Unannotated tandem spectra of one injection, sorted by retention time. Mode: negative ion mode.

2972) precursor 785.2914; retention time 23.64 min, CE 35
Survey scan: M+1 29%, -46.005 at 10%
613.169 (6%) 614.629 (13%) 629.215 (23%) 743.574 (73%) 749.366 (40%) 765.680 (100%)

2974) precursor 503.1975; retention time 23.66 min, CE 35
161.004 (10%) 254.081 (6%) 258.990 (10%) 261.117 (4%) 284.018 (12%) 306.377 (12%) 309.213 (9%) 333.379 (7%) 340.127 (11%) 355.154 (7%) 371.259 (5%) 387.354 (8%) 392.994 (7%) 413.267 (9%) 456.011 (10%) 457.242 (71%) 468.295 (13%) 485.221 (100%)

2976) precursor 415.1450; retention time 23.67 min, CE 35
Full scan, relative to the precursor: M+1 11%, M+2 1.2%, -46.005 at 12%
369.198 (100%)

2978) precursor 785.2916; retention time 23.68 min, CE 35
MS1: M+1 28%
297.125 (27%) 387.186 (19%) 401.104 (38%) 520.251 (74%) 609.502 (25%) 615.089 (15%) 723.030 (35%) 729.210 (15%) 741.420 (20%) 765.113 (100%)

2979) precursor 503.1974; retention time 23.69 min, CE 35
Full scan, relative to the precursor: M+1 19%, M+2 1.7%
161.166 (33%) 179.088 (13%) 304.223 (57%) 306.306 (25%) 309.385 (12%) 318.669 (59%) 353.004 (34%) 370.247 (51%) 384.382 (8%) 413.239 (24%) 427.245 (72%) 456.074 (21%) 457.277 (91%) 459.132 (60%) 485.364 (100%)

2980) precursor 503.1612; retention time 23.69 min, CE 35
179.043 (36%) 191.081 (73%) 295.003 (24%) 351.303 (48%) 369.388 (65%) 370.283 (100%) 430.098 (38%) 439.498 (32%) 443.117 (45%) 444.538 (29%) 457.315 (72%) 459.117 (50%) 467.266 (29%) 474.100 (26%) 483.135 (27%) 484.410 (33%) 485.581 (27%) 486.441 (21%)

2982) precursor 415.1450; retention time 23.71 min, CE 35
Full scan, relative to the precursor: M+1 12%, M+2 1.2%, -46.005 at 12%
369.182 (100%)

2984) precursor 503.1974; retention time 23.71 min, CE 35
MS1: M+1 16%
161.115 (8%) 242.920 (11%) 270.964 (7%) 329.320 (7%) 330.886 (18%) 369.259 (62%) 370.294 (10%) 371.447 (11%) 409.184 (8%) 417.739 (8%) 457.088 (69%) 459.175 (20%) 460.450 (12%) 467.352 (11%) 483.418 (41%) 484.211 (35%) 485.162 (100%) 494.908 (45%)

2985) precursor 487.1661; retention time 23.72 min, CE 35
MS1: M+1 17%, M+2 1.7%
223.010 (24%) 251.086 (11%) 299.015 (17%) 303.117 (6%) 307.205 (7%) 339.015 (41%) 343.279 (17%) 360.042 (10%) 362.243 (17%) 369.038 (17%) 370.179 (33%) 373.181 (48%) 383.729 (29%) 390.089 (12%) 398.282 (10%) 441.253 (100%) 442.438 (35%) 470.060 (25%)

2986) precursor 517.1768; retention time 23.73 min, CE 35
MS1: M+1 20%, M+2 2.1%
148.067 (83%) 303.987 (65%) 339.396 (57%) 342.205 (72%) 356.408 (37%) 384.376 (53%) 385.196 (84%) 387.208 (27%) 414.222 (71%) 427.704 (23%) 456.266 (39%) 472.347 (100%) 482.097 (50%) 486.272 (16%) 501.142 (31%)

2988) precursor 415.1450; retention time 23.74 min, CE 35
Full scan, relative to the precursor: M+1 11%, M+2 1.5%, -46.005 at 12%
369.168 (100%)

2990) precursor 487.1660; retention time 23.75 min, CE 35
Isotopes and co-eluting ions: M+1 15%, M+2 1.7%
239.021 (16%) 266.225 (54%) 325.164 (60%) 339.874 (22%) 361.942 (18%) 369.379 (21%) 373.067 (10%) 385.385 (43%) 395.879 (50%) 428.301 (25%) 441.464 (100%) 443.027 (15%) 444.234 (51%) 457.143 (81%) 470.393 (18%)

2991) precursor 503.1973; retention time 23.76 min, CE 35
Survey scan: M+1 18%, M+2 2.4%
191.028 (8%) 209.255 (16%) 297.204 (5%) 304.114 (9%) 355.844 (45%) 413.353 (73%) 416.898 (19%) 458.105 (71%) 459.903 (100%) 486.267 (14%)

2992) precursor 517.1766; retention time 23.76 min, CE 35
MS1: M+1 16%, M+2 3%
322.044 (11%) 328.375 (100%) 362.386 (28%) 369.309 (49%) 398.154 (37%) 420.094 (41%) 433.277 (48%) 440.408 (48%) 471.847 (49%) 472.655 (36%) 474.239 (12%) 488.326 (10%)

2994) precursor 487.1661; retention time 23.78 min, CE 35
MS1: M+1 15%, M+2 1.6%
217.131 (56%) 223.268 (29%) 304.850 (24%) 325.156 (58%) 340.080 (27%) 343.116 (100%) 344.361 (24%) 369.922 (29%) 386.889 (26%) 392.373 (22%) 394.221 (54%) 404.037 (39%) 425.230 (31%) 441.387 (37%) 442.005 (26%) 443.968 (36%) 452.466 (33%) 469.257 (49%)

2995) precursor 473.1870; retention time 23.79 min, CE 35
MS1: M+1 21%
132.871 (58%) 245.183 (9%) 289.243 (5%) 291.148 (9%) 325.251 (7%) 326.406 (13%) 339.014 (13%) 340.408 (13%) 369.163 (25%) 378.343 (7%) 383.179 (48%) 386.325 (8%) 401.073 (6%) 409.205 (7%) 427.165 (100%) 429.028 (5%) 455.120 (47%) 456.456 (10%)

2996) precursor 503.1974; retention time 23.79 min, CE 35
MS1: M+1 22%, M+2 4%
272.052 (20%) 306.142 (7%) 360.119 (8%) 386.200 (18%) 404.973 (23%) 406.437 (10%) 413.149 (41%) 413.768 (13%) 415.875 (8%) 420.699 (20%) 451.876 (25%) 458.150 (100%) 459.346 (32%) 460.770 (19%) 467.907 (8%) 469.221 (21%) 485.693 (31%) 486.422 (25%)

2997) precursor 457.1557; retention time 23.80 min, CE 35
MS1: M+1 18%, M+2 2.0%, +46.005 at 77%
159.017 (4%) 191.049 (6%) 205.053 (5%) 237.170 (4%) 251.112 (6%) 268.982 (5%) 306.102 (46%) 326.310 (7%) 330.234 (5%) 369.299 (100%) 370.388 (4%) 413.267 (97%) 415.257 (15%) 422.733 (6%) 424.887 (4%) 440.729 (18%) 441.460 (16%) 442.160 (5%)

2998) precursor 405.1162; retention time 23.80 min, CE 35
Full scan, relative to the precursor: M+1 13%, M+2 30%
369.247 (100%)

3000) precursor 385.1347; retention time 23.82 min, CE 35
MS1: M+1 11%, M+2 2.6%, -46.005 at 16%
339.159 (100%)

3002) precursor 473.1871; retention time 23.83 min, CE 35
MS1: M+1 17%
133.105 (77%) 277.053 (9%) 306.819 (14%) 308.291 (17%) 344.334 (13%) 357.282 (7%) 358.057 (8%) 358.668 (9%) 369.279 (22%) 389.294 (36%) 391.368 (11%) 393.311 (23%) 409.302 (50%) 413.443 (11%) 427.026 (79%) 428.690 (9%) 429.308 (34%) 455.084 (100%)

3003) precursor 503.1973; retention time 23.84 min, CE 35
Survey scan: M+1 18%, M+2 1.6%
209.169 (10%) 258.799 (16%) 286.064 (10%) 318.669 (11%) 358.038 (10%) 368.188 (14%) 370.207 (17%) 372.938 (21%) 383.085 (21%) 385.819 (13%) 415.939 (20%) 430.128 (22%) 458.059 (100%) 460.121 (15%) 460.830 (8%) 468.094 (8%) 475.787 (18%) 486.222 (41%)

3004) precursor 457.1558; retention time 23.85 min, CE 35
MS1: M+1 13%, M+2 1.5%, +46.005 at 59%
133.155 (4%) 165.098 (6%) 215.037 (18%) 306.302 (15%) 310.817 (6%) 322.914 (5%) 325.065 (4%) 339.094 (4%) 341.323 (8%) 343.097 (22%) 369.281 (100%) 370.300 (10%) 396.380 (4%) 397.154 (5%) 413.192 (84%) 415.253 (13%) 440.776 (13%) 441.489 (16%)

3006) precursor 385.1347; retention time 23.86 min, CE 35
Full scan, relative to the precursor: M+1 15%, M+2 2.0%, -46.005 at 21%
339.149 (100%)

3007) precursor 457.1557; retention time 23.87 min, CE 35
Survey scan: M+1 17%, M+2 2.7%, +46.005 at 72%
133.159 (3%) 174.002 (5%) 249.196 (4%) 281.200 (5%) 287.792 (7%) 339.110 (6%) 341.104 (100%) 359.245 (4%) 369.134 (18%) 393.432 (11%) 410.973 (30%) 413.331 (16%) 423.306 (7%) 439.305 (14%)

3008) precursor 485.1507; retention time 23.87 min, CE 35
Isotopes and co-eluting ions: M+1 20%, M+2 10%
303.262 (8%) 304.981 (8%) 322.947 (4%) 341.380 (5%) 369.173 (100%) 383.407 (4%) 439.348 (36%) 442.058 (4%) 454.284 (5%) 467.394 (5%)

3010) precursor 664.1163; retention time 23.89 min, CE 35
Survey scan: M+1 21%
273.062 (16%) 328.242 (16%) 346.208 (18%) 397.122 (100%) 408.197 (87%)

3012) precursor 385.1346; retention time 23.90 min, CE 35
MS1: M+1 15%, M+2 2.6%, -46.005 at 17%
339.169 (100%)

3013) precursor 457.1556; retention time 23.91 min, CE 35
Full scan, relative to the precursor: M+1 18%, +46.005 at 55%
323.129 (4%) 341.167 (100%) 342.393 (4%) 369.291 (10%) 411.223 (7%) 412.347 (4%) 413.408 (3%) 439.291 (8%)

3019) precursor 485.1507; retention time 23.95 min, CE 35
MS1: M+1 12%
341.302 (7%) 369.267 (100%) 439.204 (11%)

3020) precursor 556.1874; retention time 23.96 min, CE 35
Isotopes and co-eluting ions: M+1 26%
184.887 (8%) 318.159 (6%) 336.036 (5%) 394.023 (6%) 423.427 (18%) 424.077 (43%) 438.309 (5%) 440.280 (9%) 468.308 (6%) 471.368 (13%) 476.192 (12%) 484.453 (13%) 494.169 (60%) 495.240 (5%) 512.009 (100%) 514.300 (6%) 537.922 (36%) 539.506 (7%)

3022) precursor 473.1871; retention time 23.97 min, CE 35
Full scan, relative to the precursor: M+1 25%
133.029 (25%) 236.885 (4%) 269.125 (10%) 286.171 (4%) 292.285 (7%) 307.116 (15%) 357.174 (14%) 379.284 (6%) 387.271 (9%) 389.385 (3%) 392.314 (8%) 395.255 (6%) 397.188 (3%) 409.205 (20%) 427.133 (100%) 428.726 (13%) 437.090 (6%) 454.897 (20%)

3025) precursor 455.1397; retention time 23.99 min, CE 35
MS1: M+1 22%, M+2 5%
339.168 (100%) 383.106 (7%) 395.142 (3%) 409.061 (8%)

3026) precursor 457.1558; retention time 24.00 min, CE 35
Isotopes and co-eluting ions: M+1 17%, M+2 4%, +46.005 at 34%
165.095 (4%) 277.233 (6%) 306.117 (37%) 307.332 (5%) 321.322 (5%) 326.231 (11%) 341.004 (6%) 342.102 (11%) 343.092 (75%) 344.137 (8%) 369.294 (23%) 393.350 (5%) 401.126 (5%) 413.301 (100%) 414.660 (4%) 429.307 (8%) 440.303 (11%) 441.148 (9%)

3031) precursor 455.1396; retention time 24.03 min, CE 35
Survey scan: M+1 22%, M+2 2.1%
339.197 (100%) 383.173 (5%) 409.238 (20%) 437.209 (5%)

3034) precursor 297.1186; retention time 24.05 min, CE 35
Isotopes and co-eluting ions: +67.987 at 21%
114.980 (48%) 181.033 (6%) 251.165 (100%) 253.226 (4%)

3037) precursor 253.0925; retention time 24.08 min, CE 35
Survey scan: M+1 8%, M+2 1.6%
74.102 (4%) 96.901 (7%) 115.077 (11%) 115.939 (10%) 121.132 (10%) 137.885 (4%) 151.157 (6%) 152.187 (8%) 180.045 (14%) 208.114 (100%) 209.947 (8%) 212.164 (3%) 235.251 (14%)

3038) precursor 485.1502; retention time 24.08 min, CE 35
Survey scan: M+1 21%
187.149 (12%) 217.236 (10%) 307.279 (11%) 313.371 (11%) 325.280 (41%) 327.884 (37%) 339.093 (15%) 370.119 (89%) 371.098 (100%) 372.695 (9%) 389.166 (11%) 395.039 (19%) 440.333 (31%) 441.201 (10%) 442.987 (29%) 458.328 (11%) 467.844 (19%) 469.122 (46%)

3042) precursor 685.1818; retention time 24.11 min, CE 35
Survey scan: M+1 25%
217.127 (5%) 302.982 (8%) 321.116 (8%) 345.074 (10%) 363.184 (5%) 479.305 (3%) 497.178 (4%) 521.179 (19%) 539.173 (8%) 578.205 (3%) 581.315 (18%) 625.213 (100%) 667.210 (81%)

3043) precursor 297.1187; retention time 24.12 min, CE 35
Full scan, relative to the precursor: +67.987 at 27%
114.932 (42%) 181.064 (6%) 251.169 (100%) 252.994 (4%) 279.107 (3%)

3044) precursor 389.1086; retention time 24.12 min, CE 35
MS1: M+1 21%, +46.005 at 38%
112.980 (11%) 119.052 (20%) 142.943 (11%) 207.097 (4%) 211.049 (6%) 227.164 (29%) 271.050 (4%) 273.192 (21%) 300.760 (4%) 302.043 (3%) 313.167 (4%) 328.760 (7%) 341.172 (5%) 343.118 (100%) 344.237 (5%) 345.205 (10%) 353.065 (4%) 371.076 (17%)

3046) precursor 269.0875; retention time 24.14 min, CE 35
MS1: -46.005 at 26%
114.970 (66%) 133.067 (4%) 149.067 (3%) 177.060 (3%) 223.041 (100%) 225.059 (12%) 251.159 (3%)

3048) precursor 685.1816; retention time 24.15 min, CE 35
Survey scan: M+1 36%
303.100 (9%) 321.015 (4%) 344.894 (9%) 363.099 (6%) 521.304 (20%) 539.094 (9%) 581.162 (10%) 625.281 (82%) 667.160 (100%)

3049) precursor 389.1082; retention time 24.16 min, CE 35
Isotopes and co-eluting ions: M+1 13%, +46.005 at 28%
113.122 (11%) 118.951 (14%) 131.136 (7%) 143.174 (7%) 149.020 (9%) 208.944 (15%) 227.154 (14%) 269.337 (4%) 273.099 (8%) 283.153 (6%) 293.118 (4%) 330.765 (9%) 342.255 (11%) 343.139 (100%) 345.331 (5%) 349.125 (6%) 353.066 (5%) 371.097 (38%)

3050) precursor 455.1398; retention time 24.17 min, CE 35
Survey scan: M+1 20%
340.663 (22%) 341.293 (100%) 369.130 (5%) 411.119 (7%) 439.200 (7%)

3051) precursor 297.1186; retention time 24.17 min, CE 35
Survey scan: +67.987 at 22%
114.946 (43%) 181.214 (5%) 251.059 (100%) 253.111 (5%)

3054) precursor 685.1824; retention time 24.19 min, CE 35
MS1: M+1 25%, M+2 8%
216.931 (3%) 303.063 (4%) 321.099 (5%) 344.969 (8%) 363.171 (4%) 479.241 (4%) 521.254 (23%) 539.135 (8%) 581.285 (17%) 625.274 (59%) 667.160 (100%)

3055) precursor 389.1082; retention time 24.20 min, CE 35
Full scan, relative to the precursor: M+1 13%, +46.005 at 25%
118.926 (21%) 130.961 (24%) 143.124 (21%) 149.044 (13%) 209.153 (21%) 227.106 (44%) 255.027 (5%) 273.006 (24%) 301.091 (9%) 313.197 (6%) 317.059 (4%) 321.335 (9%) 341.307 (27%) 342.243 (28%) 343.257 (100%) 344.281 (5%) 345.051 (7%) 371.118 (24%)

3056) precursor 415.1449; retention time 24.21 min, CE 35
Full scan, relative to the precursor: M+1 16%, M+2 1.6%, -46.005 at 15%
285.030 (5%) 300.136 (3%) 369.263 (14%) 370.285 (100%) 372.286 (8%)

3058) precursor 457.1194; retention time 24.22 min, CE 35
179.131 (5%) 341.207 (100%) 369.235 (5%) 410.747 (5%) 411.355 (9%) 439.334 (9%)

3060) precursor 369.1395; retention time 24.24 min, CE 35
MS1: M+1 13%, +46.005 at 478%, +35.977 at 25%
112.959 (4%) 161.031 (17%) 169.056 (3%) 207.114 (20%) 233.139 (5%) 237.146 (100%) 249.086 (3%) 253.018 (3%) 293.083 (5%) 323.078 (15%) 351.043 (5%) 352.162 (3%)

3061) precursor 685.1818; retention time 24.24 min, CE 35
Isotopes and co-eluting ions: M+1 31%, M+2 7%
303.069 (9%) 321.128 (8%) 322.152 (3%) 345.052 (13%) 346.094 (4%) 362.964 (5%) 521.128 (13%) 522.221 (19%) 539.104 (8%) 540.177 (9%) 581.330 (16%) 582.315 (15%) 625.325 (24%) 626.279 (31%) 649.882 (3%) 667.216 (81%) 668.168 (100%)

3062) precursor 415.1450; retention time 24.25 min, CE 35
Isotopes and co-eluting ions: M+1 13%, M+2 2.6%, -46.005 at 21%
369.320 (11%) 370.255 (100%) 372.198 (6%)

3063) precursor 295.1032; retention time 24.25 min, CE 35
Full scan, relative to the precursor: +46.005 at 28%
114.984 (16%) 133.061 (9%) 161.102 (5%) 179.148 (9%) 237.121 (8%) 249.099 (100%) 251.072 (49%) 277.020 (10%)

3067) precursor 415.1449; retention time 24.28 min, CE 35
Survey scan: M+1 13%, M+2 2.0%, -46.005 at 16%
369.223 (100%)

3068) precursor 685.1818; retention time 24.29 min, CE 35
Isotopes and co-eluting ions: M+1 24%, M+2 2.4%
303.043 (7%) 321.076 (9%) 322.116 (3%) 345.068 (6%) 362.954 (5%) 521.248 (25%) 522.167 (25%) 539.069 (15%) 540.160 (9%) 581.331 (14%) 582.269 (18%) 625.193 (17%) 626.267 (24%) 667.181 (100%) 668.180 (100%)

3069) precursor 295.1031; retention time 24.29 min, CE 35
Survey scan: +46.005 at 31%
114.976 (8%) 132.958 (7%) 178.998 (4%) 181.135 (13%) 225.122 (3%) 236.979 (4%) 249.089 (100%) 251.114 (52%) 277.108 (3%)

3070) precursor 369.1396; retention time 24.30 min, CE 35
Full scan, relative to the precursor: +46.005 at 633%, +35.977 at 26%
130.989 (5%) 143.022 (6%) 161.056 (16%) 179.027 (4%) 199.046 (5%) 201.989 (7%) 206.990 (32%) 233.216 (5%) 237.107 (100%) 242.986 (6%) 249.141 (5%) 250.170 (4%) 281.167 (4%) 293.040 (9%) 323.105 (43%) 351.190 (7%) 352.182 (11%)

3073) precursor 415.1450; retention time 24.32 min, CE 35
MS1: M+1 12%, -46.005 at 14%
369.199 (100%)

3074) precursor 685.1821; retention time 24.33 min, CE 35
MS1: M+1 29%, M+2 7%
303.078 (3%) 321.189 (6%) 345.019 (10%) 363.166 (5%) 364.146 (3%) 521.235 (20%) 522.266 (20%) 539.117 (6%) 540.170 (6%) 581.307 (8%) 582.189 (21%) 625.280 (5%) 626.318 (16%) 667.318 (48%) 668.191 (100%)

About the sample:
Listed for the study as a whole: Petroselinum crispum, blank sample
Instrument: LTQ-FT (Thermo Fisher Scientific)
Sample: organism: Petroselinum crispum; tissue: shoot; treatment: cultivation shelf grown; cultivar: Paramount
Title: LC-MS analysis of parsley
